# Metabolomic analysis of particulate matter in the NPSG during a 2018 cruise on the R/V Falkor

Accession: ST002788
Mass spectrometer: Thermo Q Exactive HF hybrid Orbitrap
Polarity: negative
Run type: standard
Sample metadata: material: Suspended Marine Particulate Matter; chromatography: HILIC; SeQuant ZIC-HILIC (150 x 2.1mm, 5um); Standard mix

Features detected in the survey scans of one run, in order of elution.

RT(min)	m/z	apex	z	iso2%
21.17	339.905	1.2e5	-	-
21.17	173.977	1.1e5	-	-
21.20	90.009	5.8e5	-	-
21.20	133.040	4.0e5	-	-
21.20	156.056	1.9e5	-	-
21.20	184.062	1.9e5	-	-
21.20	135.019	1.8e5	-	-
21.20	151.050	1.8e5	-	-
21.20	61.004	1.7e5	-	-
21.20	119.060	1.5e5	-	-
21.20	215.093	1.3e5	-	-
21.20	162.030	1.3e5	-	-
21.20	101.034	1.2e5	-	-
21.22	146.054	1.2e5	-	-
21.22	101.023	1.2e5	-	-
21.24	227.270	1.9e5	-	-
21.24	92.032	1.1e5	-	-
21.25	61.036	2.4e5	-	-
21.25	123.030	9.6e4	-	-
21.25	114.985	9.2e4	-	-
21.27	69.008	3.2e5	-	-
21.27	60.957	2.9e5	-	-
21.27	174.974	1.6e5	-	-
21.27	76.003	1.6e5	-	-
21.27	244.925	1.5e5	-	-
21.27	160.062	1.5e5	-	-
21.27	104.024	1.3e5	-	-
21.27	143.070	1.3e5	-	-
21.27	137.046	1.3e5	-	-
21.27	126.030	1.1e5	-	-
21.28	60.870	6.2e5	-	-
21.28	122.967	1.6e5	-	-
21.28	215.074	1.5e5	-	-
21.31	227.265	2.1e5	-	-
21.31	322.919	1.2e5	-	-
21.31	127.039	8.9e4	-	-
21.33	60.016	1.8e5	-	-
21.33	92.049	1.2e5	-	-
21.33	168.041	9.3e4	-	-
21.34	76.969	8.5e4	-	-
21.36	60.967	5.4e5	-	-
21.37	105.935	1.4e5	-	-
21.37	135.970	9.4e4	-	-
21.39	134.981	5.9e5	-	-
21.39	133.984	5.0e5	-	-
21.39	191.975	1.7e5	-	-
21.39	149.035	1.4e5	-	-
21.39	141.030	1.1e5	-	-
21.40	60.967	4.6e5	-	-
21.42	61.027	2.6e5	-	-
21.43	60.957	3.1e5	-	-
21.43	60.974	1.6e5	-	-
21.43	173.977	9.8e4	-	-
21.45	61.002	2.3e5	-	-
21.45	61.036	2.0e5	-	-
21.45	246.930	1.2e5	-	-
21.46	256.947	1.9e5	-	-
21.46	214.080	1.4e5	-	-
21.46	111.936	1.3e5	-	-
21.46	146.024	1.0e5	-	-
21.48	257.922	1.4e5	-	-
21.48	156.000	9.7e4	-	-
21.49	100.985	6.5e5	-	-
21.53	101.034	7.1e5	-	-
21.53	161.082	6.9e5	-	-
21.53	102.019	6.8e5	-	-
21.53	241.084	6.8e5	-	-
21.53	96.019	6.6e5	-	-
21.53	141.066	6.3e5	-	-
21.53	115.050	6.1e5	-	-
21.53	185.083	5.6e5	-	-
21.53	151.025	5.4e5	-	-
21.53	116.034	5.2e5	-	-
21.53	71.013	5.0e5	-	-
21.53	87.019	4.3e5	-	-
21.53	178.025	4.2e5	-	-
